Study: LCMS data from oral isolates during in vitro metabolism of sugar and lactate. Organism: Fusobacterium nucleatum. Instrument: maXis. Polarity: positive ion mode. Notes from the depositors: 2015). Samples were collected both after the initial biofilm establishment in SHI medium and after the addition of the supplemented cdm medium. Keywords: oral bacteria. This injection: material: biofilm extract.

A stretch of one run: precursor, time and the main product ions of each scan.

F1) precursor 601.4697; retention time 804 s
126.1298 / 5, 129.9876 / 4, 132.0423 / 4, 135.0042 / 7, 150.1258 / 10, 173.0838 / 4, 200.9512 / 4, 204.0853 / 4, 215.1138 / 5, 216.9222 / 3, 268.9594 / 4, 298.3070 / 3, 408.1757 / 4, 427.1410 / 4, 428.1440 / 4, 440.1443 / 4, 559.4778 / 3, 562.3604 / 4, 568.4006 / 3, 599.4349 / 4, 599.4832 / 10, 601.4627 / 100

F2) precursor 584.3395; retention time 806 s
116.0518 / 31, 134.0946 / 12, 136.1163 / 11, 150.1277 / 37, 156.1417 / 15, 172.1172 / 13, 282.2771 / 32, 300.0520 / 11, 300.2831 / 15, 301.2903 / 11, 310.3043 / 16, 320.8679 / 13, 341.2738 / 13, 363.2480 / 13, 449.3563 / 12, 455.1835 / 14, 459.2141 / 11, 539.5237 / 24, 581.5865 / 18, 582.4056 / 22, 582.5004 / 13, 584.3339 / 100

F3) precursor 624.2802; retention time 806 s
134.0923 / 5, 150.1268 / 6, 151.1348 / 7, 167.9993 / 5, 216.9176 / 7, 226.9493 / 5, 269.9405 / 5, 287.9502 / 5, 340.3521 / 5, 351.9485 / 5, 393.9686 / 5, 413.9815 / 9, 415.9816 / 7, 455.9894 / 10, 477.9828 / 6, 499.3736 / 5, 540.0007 / 17, 558.0201 / 9, 621.6104 / 7, 622.0284 / 100, 622.4630 / 5, 622.6071 / 9

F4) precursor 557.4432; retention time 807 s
150.1291 / 5, 172.1137 / 6, 184.9771 / 5, 194.1502 / 5, 207.1214 / 6, 207.1415 / 6, 216.9263 / 7, 217.9367 / 6, 218.0424 / 6, 226.9484 / 8, 282.2791 / 8, 296.8992 / 6, 317.0977 / 6, 354.9029 / 10, 377.1780 / 6, 475.3937 / 6, 537.5024 / 5, 538.4719 / 5, 554.8926 / 5, 555.3427 / 7, 555.3939 / 6, 557.4360 / 100

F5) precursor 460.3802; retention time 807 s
120.9823 / 11, 130.9855 / 11, 135.0019 / 14, 165.1619 / 8, 166.0840 / 8, 197.1371 / 10, 200.1411 / 10, 216.9272 / 10, 310.0135 / 8, 346.7929 / 8, 389.3748 / 9, 389.4062 / 9, 393.3118 / 9, 394.2754 / 8, 417.3211 / 10, 418.3356 / 8, 418.4032 / 21, 419.4115 / 20, 428.2467 / 11, 457.3215 / 11, 458.4767 / 10, 460.3755 / 100

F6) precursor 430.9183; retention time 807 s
90.9738 / 8, 136.1094 / 10, 150.1297 / 10, 158.9603 / 18, 184.8851 / 9, 226.9515 / 100, 293.2243 / 7, 304.9812 / 8, 375.3001 / 8, 387.0534 / 8, 393.2092 / 5, 393.3062 / 10, 393.7500 / 6, 408.7345 / 10, 412.3677 / 8, 428.2467 / 9, 428.2961 / 14, 429.2585 / 7, 429.3096 / 17, 429.3217 / 8, 429.3553 / 7

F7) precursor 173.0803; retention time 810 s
133.0827 / 7, 134.0971 / 5, 135.1014 / 4, 171.0997 / 4, 173.0781 / 100

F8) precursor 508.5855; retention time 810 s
102.0954 / 3, 123.0223 / 2, 192.9902 / 2, 206.1069 / 2, 242.2852 / 3, 245.0127 / 3, 252.0593 / 2, 256.3014 / 3, 270.3165 / 2, 270.9770 / 3, 285.1833 / 3, 342.9975 / 3, 438.2426 / 2, 466.3387 / 2, 471.1102 / 2, 492.5667 / 3, 505.4301 / 4, 506.3542 / 3, 506.3990 / 3, 506.4652 / 5, 506.7156 / 2, 508.5808 / 100

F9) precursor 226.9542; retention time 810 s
98.9646 / 70, 111.0784 / 52, 111.1183 / 100, 114.9543 / 64, 128.1427 / 88, 142.1587 / 67, 143.9606 / 39, 184.2066 / 93, 184.9827 / 55, 185.0720 / 91, 187.1953 / 90, 225.1317 / 61

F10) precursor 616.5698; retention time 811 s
136.1132 / 16, 150.1252 / 15, 150.9369 / 14, 164.1508 / 19, 262.1362 / 13, 301.0150 / 13, 306.2061 / 13, 315.1933 / 13, 363.1744 / 13, 495.4138 / 13, 499.4264 / 15, 511.3944 / 13, 543.3509 / 15, 558.1432 / 14, 573.3557 / 13, 575.4305 / 13, 611.8958 / 13, 613.4794 / 23, 614.2343 / 13, 614.4465 / 14, 614.5591 / 28, 616.5670 / 100

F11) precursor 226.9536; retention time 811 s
98.0697 / 82, 111.0784 / 99, 115.9657 / 84, 126.9716 / 76, 143.9570 / 72, 144.9628 / 41, 158.9641 / 63, 167.1759 / 99, 183.0739 / 100, 184.1769 / 49, 189.0815 / 69, 197.1121 / 63, 211.1306 / 79, 212.1265 / 54, 213.1306 / 79, 225.1077 / 99, 225.1376 / 59

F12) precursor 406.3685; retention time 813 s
86.1035 / 13, 135.0037 / 22, 147.1176 / 7, 149.0940 / 11, 152.0170 / 15, 180.1691 / 9, 184.0734 / 35, 189.1525 / 9, 200.9505 / 10, 202.9807 / 7, 225.8936 / 7, 230.9043 / 6, 264.2708 / 21, 265.2704 / 7, 266.2717 / 9, 270.9801 / 24, 312.1723 / 8, 339.1563 / 7, 360.3275 / 6, 363.9185 / 8, 404.3366 / 8, 406.3655 / 100

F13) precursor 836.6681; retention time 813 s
147.9839 / 11, 150.1294 / 17, 173.0786 / 67, 173.1151 / 10, 174.0806 / 14, 217.1010 / 20, 218.9220 / 10, 226.9490 / 21, 290.0669 / 11, 320.8644 / 12, 324.9054 / 10, 452.3694 / 12, 480.5106 / 12, 560.4900 / 13, 591.0354 / 10, 652.5942 / 24, 653.6039 / 19, 656.5870 / 15, 776.5826 / 19, 833.8767 / 11, 834.5550 / 13, 836.6589 / 100

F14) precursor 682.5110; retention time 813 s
117.9608 / 29, 135.0018 / 29, 137.1096 / 32, 150.1274 / 100, 174.0774 / 29, 180.9756 / 31, 212.2378 / 32, 218.9146 / 31, 240.2703 / 39, 241.2698 / 28, 263.0905 / 30, 264.2739 / 30, 272.9229 / 27, 279.1010 / 28, 284.0583 / 31, 611.3193 / 27, 639.5491 / 45, 657.1414 / 78, 665.4680 / 29, 679.4521 / 56, 680.4316 / 39, 680.6018 / 36

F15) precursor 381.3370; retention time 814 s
90.9776 / 7, 95.0891 / 6, 146.0647 / 7, 158.9601 / 4, 167.9924 / 6, 176.1157 / 8, 203.1338 / 4, 226.9542 / 10, 228.0944 / 3, 255.9412 / 5, 286.2123 / 8, 313.1717 / 5, 319.2231 / 7, 361.2650 / 4, 366.3820 / 5, 367.3426 / 7, 379.1693 / 7, 379.2584 / 4, 379.2924 / 5, 379.3452 / 4, 379.7585 / 4, 381.3331 / 100

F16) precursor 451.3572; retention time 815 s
116.0557 / 10, 120.9845 / 15, 140.1417 / 11, 175.9546 / 12, 218.0042 / 11, 223.1055 / 9, 264.1051 / 12, 265.9616 / 11, 312.9815 / 10, 315.0022 / 9, 329.2496 / 9, 336.0809 / 7, 338.8705 / 9, 384.9693 / 10, 387.9976 / 9, 434.3014 / 8, 446.7067 / 9, 448.3234 / 9, 448.3756 / 10, 449.3041 / 13, 449.3428 / 8, 451.3539 / 100

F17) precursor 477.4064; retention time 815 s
135.0036 / 67, 137.1331 / 35, 145.0468 / 34, 153.0027 / 41, 174.1091 / 36, 176.0631 / 44, 196.1382 / 37, 226.9539 / 38, 228.2308 / 74, 254.2505 / 31, 256.2591 / 84, 259.2058 / 33, 270.9805 / 37, 282.2736 / 40, 282.3037 / 33, 306.1714 / 39, 309.9964 / 49, 353.0663 / 46, 475.0171 / 42, 475.0995 / 53, 475.2406 / 45, 475.3208 / 100

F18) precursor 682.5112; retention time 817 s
150.1262 / 29, 179.0012 / 11, 195.0000 / 12, 195.9934 / 12, 197.1122 / 13, 216.9245 / 12, 243.0697 / 10, 281.2949 / 11, 292.2815 / 10, 297.2633 / 12, 307.9780 / 13, 386.1892 / 11, 427.2535 / 12, 442.3143 / 10, 546.7615 / 11, 596.8468 / 10, 616.5697 / 10, 619.2285 / 10, 679.5664 / 13, 680.4892 / 15, 680.5961 / 12, 682.5060 / 100

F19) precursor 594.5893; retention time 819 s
150.1283 / 18, 173.0420 / 12, 173.0793 / 100, 174.0811 / 34, 270.9738 / 14, 283.2664 / 12, 305.1797 / 14, 310.3117 / 34, 311.2890 / 13, 311.3174 / 34, 328.3220 / 16, 360.2033 / 13, 539.9929 / 13, 551.4464 / 14, 552.4272 / 13, 591.3972 / 22, 591.4368 / 12, 592.3995 / 13, 592.4301 / 15, 592.5472 / 13, 592.5858 / 23, 594.5834 / 23

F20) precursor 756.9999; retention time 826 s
150.1301 / 41, 157.0689 / 30, 173.0773 / 37, 174.0801 / 31, 184.0758 / 32, 216.9285 / 59, 257.2644 / 29, 268.1049 / 34, 284.9178 / 30, 312.3259 / 31, 367.2818 / 32, 404.2728 / 34, 414.9099 / 29, 488.8750 / 46, 614.4532 / 31, 701.6012 / 29, 715.4379 / 32, 720.5626 / 30, 733.0260 / 30, 753.4913 / 32, 754.6018 / 43, 756.9961 / 100

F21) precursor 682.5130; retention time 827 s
116.0523 / 10, 122.0947 / 10, 150.1273 / 24, 172.1163 / 12, 198.0127 / 9, 206.0051 / 16, 226.9448 / 10, 228.2719 / 9, 231.0889 / 9, 238.2562 / 9, 240.2664 / 15, 379.1503 / 11, 380.1644 / 12, 560.5024 / 13, 569.4686 / 9, 641.5673 / 12, 643.4315 / 10, 679.5540 / 16, 680.1461 / 11, 680.5508 / 20, 680.6124 / 14, 682.5056 / 100

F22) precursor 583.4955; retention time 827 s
150.1262 / 27, 151.1301 / 13, 173.0810 / 11, 204.0852 / 12, 265.2805 / 20, 265.9649 / 11, 283.2774 / 11, 284.2966 / 12, 287.2133 / 12, 299.1531 / 12, 326.2737 / 14, 336.9354 / 14, 352.9015 / 11, 540.3532 / 11, 545.4894 / 11, 580.5677 / 28, 581.2979 / 11, 581.4178 / 12, 581.4882 / 19, 581.5587 / 20, 581.5930 / 14, 583.4895 / 100

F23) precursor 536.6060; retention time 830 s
93.0682 / 10, 121.0985 / 10, 125.0972 / 10, 150.1277 / 10, 212.0107 / 11, 226.9510 / 12, 253.2773 / 11, 264.2686 / 100, 265.2721 / 17, 265.9610 / 12, 266.9690 / 11, 282.2808 / 19, 473.4137 / 10, 477.3356 / 9, 490.5269 / 10, 520.5096 / 27, 521.5143 / 29, 534.3910 / 14, 534.4557 / 10, 534.5007 / 30, 534.5649 / 14, 536.6087 / 22

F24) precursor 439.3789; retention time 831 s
132.1041 / 4, 254.0411 / 4, 270.3026 / 4, 282.3182 / 8, 287.9628 / 4, 295.1977 / 4, 299.1155 / 4, 303.0903 / 4, 306.8996 / 4, 323.3507 / 4, 325.2179 / 4, 369.3177 / 4, 371.2095 / 5, 419.4057 / 4, 436.3864 / 6, 436.4987 / 4, 437.1601 / 4, 437.2357 / 9, 437.3518 / 7, 437.4014 / 4, 437.4972 / 4, 439.3757 / 100

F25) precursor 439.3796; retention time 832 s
116.0580 / 7, 132.0996 / 9, 167.0397 / 9, 172.1165 / 6, 174.1066 / 6, 174.1512 / 7, 202.9923 / 7, 261.1384 / 7, 265.9587 / 8, 268.2942 / 6, 301.9585 / 7, 302.9761 / 6, 314.9956 / 9, 368.1523 / 6, 379.3094 / 6, 398.3545 / 6, 405.3543 / 8, 416.9924 / 8, 420.3478 / 7, 437.2357 / 24, 437.3528 / 21, 439.3740 / 100

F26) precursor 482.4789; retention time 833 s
98.1014 / 17, 173.0787 / 14, 189.1692 / 13, 212.2109 / 13, 212.2414 / 17, 218.9253 / 17, 240.2319 / 100, 241.2371 / 52, 242.2474 / 27, 243.2543 / 16, 245.1156 / 16, 259.2347 / 13, 268.2577 / 13, 269.3089 / 13, 298.3073 / 16, 310.3092 / 44, 311.3142 / 74, 312.3196 / 50, 480.3008 / 30, 480.4536 / 20, 480.5135 / 65, 480.5432 / 37

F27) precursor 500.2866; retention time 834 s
150.1240 / 8, 158.9652 / 11, 160.0337 / 6, 226.9501 / 35, 227.9567 / 11, 258.1434 / 6, 310.3076 / 32, 311.3062 / 17, 344.3335 / 7, 431.2884 / 7, 455.3340 / 7, 459.3214 / 11, 460.3461 / 9, 461.3394 / 22, 462.2354 / 7, 462.3435 / 10, 475.4037 / 6, 481.3453 / 7, 496.5669 / 6, 497.5701 / 23, 498.3861 / 12, 500.2826 / 100

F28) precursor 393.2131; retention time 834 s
134.0970 / 17, 137.1146 / 18, 147.1180 / 14, 158.9705 / 13, 198.9496 / 10, 226.9542 / 24, 241.0789 / 15, 242.8434 / 11, 267.0896 / 10, 267.2913 / 10, 304.1518 / 17, 306.1160 / 11, 307.3115 / 12, 322.2610 / 13, 323.2760 / 12, 324.2751 / 11, 325.2219 / 13, 330.0164 / 14, 370.1715 / 15, 391.1449 / 10, 391.3732 / 11, 393.2086 / 100

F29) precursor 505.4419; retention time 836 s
109.0991 / 10, 163.0769 / 12, 169.2153 / 10, 242.2888 / 10, 256.2656 / 100, 256.2979 / 14, 257.2938 / 12, 284.2949 / 75, 285.3029 / 12, 312.3315 / 13, 433.3411 / 11, 461.3453 / 15, 462.3256 / 16, 463.2846 / 11, 463.3525 / 39, 464.3538 / 13, 465.3233 / 11, 465.3680 / 12, 493.4854 / 10, 503.4097 / 14, 503.4447 / 23, 505.4467 / 28

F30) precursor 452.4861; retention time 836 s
135.0022 / 6, 142.0119 / 5, 171.0818 / 5, 195.1226 / 5, 201.1989 / 5, 206.0493 / 6, 228.2319 / 13, 284.3043 / 5, 300.3254 / 5, 308.2474 / 4, 315.0102 / 5, 327.1991 / 4, 355.1004 / 5, 381.3165 / 5, 407.3488 / 4, 447.9792 / 4, 449.3292 / 5, 449.3830 / 4, 450.4034 / 4, 450.4679 / 5, 450.9834 / 5, 452.4829 / 100

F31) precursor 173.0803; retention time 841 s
132.0699 / 4, 135.1015 / 5, 158.0984 / 4, 173.0783 / 100

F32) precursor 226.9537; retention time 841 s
100.0725 / 72, 111.0826 / 67, 114.1279 / 94, 116.9667 / 90, 128.1428 / 72, 132.9680 / 64, 138.1208 / 67, 140.9961 / 75, 143.9607 / 70, 151.0886 / 71, 152.1055 / 80, 158.9611 / 55, 167.1426 / 52, 168.0701 / 100, 184.2108 / 94, 200.0513 / 64, 224.1952 / 58, 225.2051 / 72

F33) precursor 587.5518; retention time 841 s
133.0689 / 9, 150.1286 / 27, 173.0802 / 8, 203.1171 / 8, 285.2272 / 11, 290.2741 / 7, 299.9974 / 8, 319.1880 / 8, 324.9418 / 7, 353.1561 / 8, 381.1448 / 7, 401.1301 / 7, 511.3792 / 21, 512.3832 / 8, 513.3759 / 8, 547.0222 / 7, 548.3821 / 8, 569.4930 / 9, 584.6033 / 7, 584.8804 / 7, 585.4552 / 20, 587.5479 / 100

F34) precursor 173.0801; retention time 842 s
132.0653 / 5, 146.0794 / 5, 158.0909 / 6, 159.0894 / 6, 160.0966 / 4, 171.1597 / 5, 173.0791 / 100

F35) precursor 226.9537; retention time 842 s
95.0892 / 58, 97.0967 / 39, 98.9607 / 49, 108.1076 / 38, 111.1162 / 34, 144.0778 / 53, 158.9634 / 82, 159.9732 / 42, 161.0978 / 38, 168.1424 / 25, 172.9662 / 51, 184.2076 / 100, 199.1207 / 53, 208.1771 / 51, 225.1408 / 63

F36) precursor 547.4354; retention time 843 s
150.1337 / 21, 161.1332 / 24, 165.0676 / 22, 184.8854 / 20, 199.1123 / 26, 226.9518 / 37, 236.1386 / 22, 240.2297 / 25, 284.2917 / 20, 340.0224 / 24, 479.3082 / 21, 488.4243 / 29, 502.9777 / 23, 505.4248 / 25, 506.4383 / 24, 544.2656 / 27, 544.4827 / 29, 545.3695 / 33, 545.4030 / 28, 545.4676 / 26, 545.5020 / 55, 547.4291 / 100

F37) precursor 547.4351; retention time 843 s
121.0985 / 27, 129.9899 / 22, 136.1142 / 23, 150.1019 / 20, 150.1288 / 21, 158.9653 / 22, 226.8940 / 24, 240.0815 / 19, 256.2598 / 20, 259.0937 / 22, 270.9765 / 22, 273.9895 / 20, 477.3318 / 21, 508.5367 / 64, 532.5728 / 25, 544.4653 / 50, 544.5411 / 30, 544.7763 / 21, 545.3603 / 35, 545.3945 / 41, 545.4991 / 23, 547.4329 / 100

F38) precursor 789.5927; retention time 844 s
129.9877 / 12, 150.1261 / 41, 152.1325 / 12, 158.9703 / 12, 164.1432 / 13, 173.0791 / 13, 179.1716 / 15, 184.0698 / 12, 185.0720 / 13, 212.1045 / 13, 217.1078 / 13, 227.1278 / 12, 227.9474 / 12, 250.2426 / 13, 262.2554 / 13, 286.1454 / 12, 464.5123 / 17, 579.5434 / 13, 641.4724 / 12, 786.5743 / 12, 787.6158 / 24, 789.5856 / 100

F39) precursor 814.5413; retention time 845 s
122.0947 / 19, 141.1070 / 17, 150.1257 / 100, 184.0762 / 26, 185.0773 / 15, 187.1516 / 17, 206.1431 / 14, 217.1025 / 22, 226.9525 / 15, 273.1105 / 15, 305.1552 / 13, 373.2289 / 13, 555.4861 / 15, 599.4697 / 14, 600.5081 / 16, 675.6021 / 16, 749.5358 / 18, 775.5512 / 14, 776.5640 / 19, 810.4528 / 15, 812.6159 / 23, 814.5305 / 90

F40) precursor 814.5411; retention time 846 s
134.9996 / 10, 135.1030 / 10, 136.1118 / 10, 150.1272 / 100, 151.1281 / 10, 184.0734 / 36, 191.1120 / 16, 217.1081 / 11, 266.9721 / 10, 311.2519 / 11, 336.9464 / 11, 362.9277 / 12, 390.0586 / 11, 424.8354 / 11, 471.3328 / 11, 612.5455 / 10, 646.3555 / 14, 748.5280 / 19, 748.7188 / 11, 811.6017 / 26, 812.6694 / 11, 814.5355 / 38

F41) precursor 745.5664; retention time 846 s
135.0054 / 13, 150.1273 / 100, 173.0756 / 35, 200.9614 / 13, 217.1081 / 14, 309.9576 / 12, 313.3057 / 13, 406.9462 / 16, 674.6067 / 13, 675.6011 / 19, 700.5947 / 13, 705.5551 / 19, 705.6185 / 15, 709.3993 / 17, 741.5292 / 15, 741.5832 / 17, 742.8057 / 14, 743.5182 / 17, 743.6483 / 20, 743.7255 / 16, 744.0157 / 13, 745.5601 / 57

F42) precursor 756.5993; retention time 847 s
95.0814 / 12, 136.1139 / 14, 145.0898 / 13, 150.1291 / 100, 151.1272 / 14, 158.9602 / 15, 256.2663 / 21, 312.3250 / 29, 348.9943 / 13, 413.3142 / 16, 505.3992 / 13, 553.3843 / 13, 619.5291 / 37, 620.5333 / 14, 688.6177 / 64, 689.6181 / 33, 690.6442 / 24, 711.3873 / 13, 752.5288 / 16, 753.6124 / 18, 753.6636 / 18, 754.6586 / 14

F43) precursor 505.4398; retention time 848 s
97.1221 / 40, 152.1423 / 30, 242.2759 / 29, 256.2665 / 100, 256.2986 / 69, 268.2647 / 31, 270.0932 / 33, 284.2969 / 95, 285.3110 / 29, 310.3111 / 43, 324.2889 / 32, 340.3545 / 29, 354.3762 / 31, 424.3968 / 35, 461.3323 / 31, 463.3521 / 53, 464.3680 / 30, 465.3591 / 53, 467.3878 / 29, 502.3323 / 31, 503.4306 / 66, 503.4836 / 42

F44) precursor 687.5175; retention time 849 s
150.1275 / 100, 151.1249 / 13, 156.1399 / 15, 159.0003 / 14, 177.0731 / 15, 201.1306 / 15, 347.2008 / 13, 495.5951 / 16, 549.5120 / 19, 571.9265 / 15, 574.5328 / 15, 619.5255 / 47, 621.5350 / 17, 641.5121 / 14, 643.4442 / 15, 668.5162 / 19, 683.6024 / 18, 684.4978 / 15, 684.5634 / 14, 684.6414 / 15, 685.4308 / 16, 685.5249 / 27

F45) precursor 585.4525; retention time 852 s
107.0835 / 6, 132.9861 / 7, 135.1013 / 6, 138.0855 / 6, 146.1080 / 6, 150.1255 / 12, 187.1516 / 7, 254.2852 / 6, 284.2026 / 7, 300.2867 / 8, 310.3115 / 8, 311.3010 / 8, 543.4622 / 7, 544.4505 / 7, 568.5665 / 6, 582.4180 / 10, 582.5015 / 8, 582.5627 / 8, 583.4363 / 8, 583.4943 / 8, 583.6017 / 7, 585.4479 / 100

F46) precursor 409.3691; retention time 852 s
107.9667 / 10, 124.0863 / 11, 129.9830 / 10, 135.0013 / 9, 148.0025 / 11, 149.1305 / 7, 187.1434 / 11, 197.1818 / 10, 218.0954 / 6, 231.2008 / 10, 258.2804 / 11, 270.9840 / 8, 271.2357 / 11, 283.2405 / 8, 284.2405 / 7, 320.8574 / 8, 362.9163 / 8, 365.2973 / 8, 370.9945 / 9, 407.3513 / 9, 407.3620 / 8, 409.3648 / 100

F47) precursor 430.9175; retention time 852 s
116.0493 / 28, 158.9643 / 15, 159.1183 / 17, 165.0908 / 66, 165.1159 / 14, 172.1145 / 32, 174.1037 / 12, 177.0911 / 13, 191.1095 / 14, 205.1217 / 17, 216.9214 / 14, 218.9191 / 13, 220.1369 / 15, 226.9503 / 100, 236.1291 / 17, 276.2042 / 14, 290.1856 / 14, 374.2445 / 14, 390.3704 / 21, 391.3779 / 18, 429.3365 / 18, 429.3714 / 73

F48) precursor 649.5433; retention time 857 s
150.1267 / 56, 151.1348 / 20, 157.0812 / 13, 170.1869 / 14, 173.0836 / 19, 213.1681 / 14, 264.2681 / 41, 282.2798 / 23, 295.2075 / 14, 324.2598 / 18, 612.5282 / 17, 632.6276 / 14, 646.4632 / 14, 646.5003 / 15, 646.5809 / 13, 646.6249 / 29, 647.4464 / 40, 647.5114 / 30, 647.5840 / 17, 647.5976 / 14, 647.6307 / 22, 649.5378 / 100

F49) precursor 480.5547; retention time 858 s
107.9687 / 65, 117.0568 / 46, 216.9182 / 43, 226.9506 / 44, 240.2330 / 45, 240.2662 / 41, 242.2481 / 42, 242.2941 / 41, 244.2497 / 62, 253.0931 / 50, 267.1604 / 53, 277.2866 / 55, 441.1339 / 55, 450.2805 / 49, 477.1310 / 39, 477.3049 / 39, 477.4078 / 76, 477.4875 / 43, 478.0705 / 43, 478.3286 / 100, 478.4901 / 94, 478.5257 / 63

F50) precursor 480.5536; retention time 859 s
107.0855 / 7, 127.0433 / 8, 156.1374 / 10, 162.0462 / 7, 163.1094 / 8, 199.1794 / 7, 200.0623 / 8, 203.9174 / 9, 217.1030 / 10, 226.9507 / 9, 228.2748 / 7, 240.2322 / 20, 241.2267 / 9, 242.2385 / 7, 403.7725 / 7, 421.2045 / 7, 424.3882 / 7, 441.3055 / 10, 478.3413 / 9, 478.4302 / 7, 478.4826 / 9, 480.5516 / 100

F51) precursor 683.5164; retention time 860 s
150.1263 / 100, 151.1310 / 30, 179.1501 / 12, 187.0998 / 14, 217.1088 / 12, 240.2704 / 16, 277.9466 / 13, 282.3134 / 14, 311.9359 / 17, 548.1762 / 14, 595.8593 / 14, 617.3470 / 17, 617.5103 / 15, 618.5542 / 12, 619.5168 / 13, 641.5465 / 14, 680.5662 / 17, 680.6027 / 26, 680.6755 / 20, 680.7668 / 14, 681.6094 / 20, 681.6810 / 14

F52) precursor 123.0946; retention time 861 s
103.9557 / 74, 105.9498 / 28, 106.0645 / 39, 107.0630 / 36, 108.0702 / 46, 121.0919 / 50, 123.0932 / 100

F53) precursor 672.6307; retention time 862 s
115.9680 / 18, 135.1039 / 26, 136.1204 / 17, 150.1286 / 100, 189.1431 / 22, 198.9972 / 17, 268.9630 / 22, 269.1621 / 14, 271.1706 / 17, 325.2731 / 24, 329.0084 / 14, 331.3046 / 14, 396.9283 / 16, 466.9323 / 17, 604.5178 / 17, 626.4205 / 16, 631.4749 / 21, 669.3048 / 14, 669.5990 / 23, 670.5563 / 15, 670.6269 / 30, 672.6360 / 91

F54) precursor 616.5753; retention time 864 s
95.0873 / 12, 108.0869 / 10, 135.1016 / 11, 137.1356 / 10, 150.1271 / 100, 151.1335 / 18, 157.1041 / 10, 191.1810 / 11, 256.0659 / 10, 311.2945 / 10, 312.3281 / 25, 313.3321 / 10, 314.3004 / 11, 357.1807 / 10, 447.2420 / 10, 491.9343 / 15, 572.4273 / 12, 575.4238 / 16, 593.4340 / 10, 613.4635 / 15, 614.4774 / 26, 616.5695 / 27

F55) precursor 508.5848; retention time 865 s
107.9689 / 4, 135.0025 / 7, 155.0626 / 4, 200.1779 / 4, 214.1866 / 4, 218.9252 / 4, 256.2697 / 5, 256.3059 / 4, 265.9619 / 4, 269.1815 / 4, 270.3142 / 7, 284.2979 / 4, 285.2964 / 4, 302.9898 / 4, 353.0625 / 4, 465.9863 / 4, 466.3902 / 4, 503.6560 / 4, 505.4418 / 6, 506.4787 / 4, 506.5620 / 6, 508.5797 / 100

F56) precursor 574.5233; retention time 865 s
121.1028 / 17, 135.0012 / 16, 150.1252 / 40, 167.9926 / 13, 189.1719 / 13, 200.9474 / 15, 217.1004 / 13, 305.0406 / 18, 408.3689 / 14, 475.4509 / 14, 504.9565 / 14, 507.2758 / 16, 532.4579 / 16, 536.2625 / 14, 536.5944 / 22, 558.4852 / 14, 571.3972 / 23, 571.5369 / 13, 572.3391 / 13, 572.5206 / 15, 572.5936 / 15, 574.5232 / 100

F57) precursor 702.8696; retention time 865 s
137.1121 / 14, 150.1292 / 100, 151.1299 / 30, 158.9638 / 23, 212.1585 / 17, 220.1046 / 15, 226.9500 / 79, 240.2018 / 20, 247.2482 / 14, 327.2380 / 16, 362.9270 / 24, 401.9338 / 16, 430.9173 / 33, 463.3437 / 15, 465.2305 / 20, 478.3715 / 14, 563.5372 / 35, 662.0027 / 14, 663.5416 / 18, 699.6434 / 22, 700.5702 / 22, 700.6649 / 18

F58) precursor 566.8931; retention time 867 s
129.9809 / 15, 151.1320 / 34, 158.0183 / 16, 158.9619 / 48, 226.9523 / 100, 227.9565 / 18, 284.2915 / 38, 294.9419 / 22, 295.9471 / 25, 306.1679 / 17, 362.9269 / 56, 430.9097 / 30, 453.4203 / 17, 506.5294 / 15, 523.3875 / 15, 526.2309 / 27, 526.4200 / 16, 549.6364 / 16, 564.4224 / 23, 564.4628 / 20, 564.5449 / 25, 564.5970 / 19

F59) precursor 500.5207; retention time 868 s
90.9340 / 12, 90.9796 / 8, 134.9997 / 7, 158.9628 / 39, 162.0515 / 8, 174.1144 / 9, 226.9515 / 100, 227.9535 / 7, 228.9612 / 10, 245.1218 / 10, 294.9440 / 12, 332.3231 / 7, 362.9228 / 9, 457.3339 / 9, 457.4083 / 9, 458.3622 / 8, 461.4523 / 8, 463.3310 / 12, 467.2762 / 8, 496.5664 / 8, 498.4263 / 10, 500.5144 / 75

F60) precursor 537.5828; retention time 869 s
161.0977 / 6, 197.9792 / 5, 198.9914 / 6, 233.1204 / 7, 247.2638 / 6, 250.2677 / 9, 252.2615 / 7, 265.9606 / 12, 274.0751 / 6, 284.2938 / 22, 301.2981 / 6, 322.3458 / 7, 401.9394 / 6, 404.9113 / 8, 424.4788 / 7, 472.8810 / 6, 492.5519 / 7, 493.4649 / 6, 534.4828 / 7, 534.5696 / 6, 535.3043 / 10, 537.5798 / 100

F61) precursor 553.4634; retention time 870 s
151.1301 / 5, 152.0711 / 5, 152.1373 / 7, 172.0303 / 5, 186.0859 / 5, 243.0726 / 5, 257.2677 / 5, 264.2639 / 5, 282.2745 / 6, 298.3405 / 7, 319.0030 / 5, 360.1843 / 6, 494.5681 / 8, 507.5402 / 5, 510.9849 / 5, 550.3783 / 6, 550.6255 / 39, 551.3640 / 6, 551.4667 / 5, 551.5114 / 6, 551.6269 / 36, 553.4581 / 100

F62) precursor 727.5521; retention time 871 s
120.9627 / 16, 139.1376 / 17, 149.9117 / 16, 150.1270 / 100, 151.1302 / 26, 164.0072 / 19, 165.1467 / 14, 295.2523 / 14, 308.2887 / 19, 488.8576 / 18, 543.4977 / 15, 585.5187 / 20, 587.5359 / 20, 588.5468 / 22, 589.5599 / 70, 590.5577 / 26, 683.5067 / 15, 684.6206 / 15, 724.5500 / 15, 725.5530 / 28, 725.6331 / 18, 727.5449 / 45
